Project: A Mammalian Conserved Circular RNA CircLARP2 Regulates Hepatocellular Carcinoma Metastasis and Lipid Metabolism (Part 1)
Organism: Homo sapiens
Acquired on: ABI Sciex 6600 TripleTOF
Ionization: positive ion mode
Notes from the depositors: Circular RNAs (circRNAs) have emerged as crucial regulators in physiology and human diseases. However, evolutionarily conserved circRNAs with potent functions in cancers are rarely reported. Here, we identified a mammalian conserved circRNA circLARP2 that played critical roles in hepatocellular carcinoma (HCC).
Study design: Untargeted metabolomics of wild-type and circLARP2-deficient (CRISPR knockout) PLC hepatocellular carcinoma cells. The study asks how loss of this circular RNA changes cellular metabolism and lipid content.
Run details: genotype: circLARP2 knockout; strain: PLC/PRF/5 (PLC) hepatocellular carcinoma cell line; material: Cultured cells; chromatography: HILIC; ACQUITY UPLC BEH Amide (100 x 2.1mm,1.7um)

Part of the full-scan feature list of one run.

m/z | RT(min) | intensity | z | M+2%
551.5024 | 10.77 | 7.6e6 | 1 | -
1544.1923 | 10.77 | 7.2e6 | 1 | -
773.5855 | 10.77 | 5.4e6 | - | -
1510.1617 | 10.77 | 4.9e6 | - | -
1511.1225 | 10.77 | 3.2e6 | - | -
674.5097 | 10.77 | 2.8e6 | - | -
1551.1600 | 10.77 | 2.7e6 | - | -
413.3040 | 10.77 | 2.1e6 | - | -
888.6459 | 10.78 | 2.2e7 | 1 | 18
692.5213 | 10.78 | 1.6e7 | 1 | -
802.5723 | 10.78 | 1.6e7 | 1 | 23
808.6201 | 10.78 | 1.5e7 | 1 | -
764.5573 | 10.78 | 1.3e7 | 1 | -
844.6195 | 10.78 | 1.2e7 | - | -
609.5225 | 10.78 | 1.0e7 | - | -
1578.1803 | 10.78 | 8.1e6 | 1 | -
840.5830 | 10.78 | 3.2e6 | - | -
752.5905 | 10.78 | 2.1e6 | - | -
1566.1816 | 10.79 | 5.0e6 | 1 | 78
387.2884 | 10.79 | 3.7e6 | - | -
1581.1992 | 10.80 | 7.2e6 | 1 | -
1598.2083 | 10.82 | 1.6e7 | 1 | 52
1508.1612 | 10.82 | 1.1e7 | 1 | -
1554.1804 | 10.82 | 8.5e6 | 1 | -
1523.1729 | 10.82 | 5.6e6 | - | -
1528.1634 | 10.82 | 4.8e6 | 1 | -
364.2601 | 10.82 | 4.3e6 | - | -
1630.2114 | 10.82 | 3.8e6 | 1 | -
1516.1597 | 10.82 | 3.3e6 | - | -
1608.2140 | 10.82 | 3.1e6 | - | -
1496.1575 | 10.82 | 3.0e6 | 1 | -
1539.1532 | 10.82 | 2.5e6 | - | -
1592.1966 | 10.82 | 2.4e6 | 1 | 100
251.2000 | 10.82 | 1.7e6 | - | -
1535.1806 | 10.83 | 2.4e7 | 1 | -
845.6229 | 10.83 | 9.0e6 | - | -
745.6221 | 10.83 | 5.6e6 | - | -
1542.1781 | 10.83 | 4.3e6 | - | -
1584.2077 | 10.83 | 3.8e6 | - | -
610.5257 | 10.83 | 3.6e6 | - | -
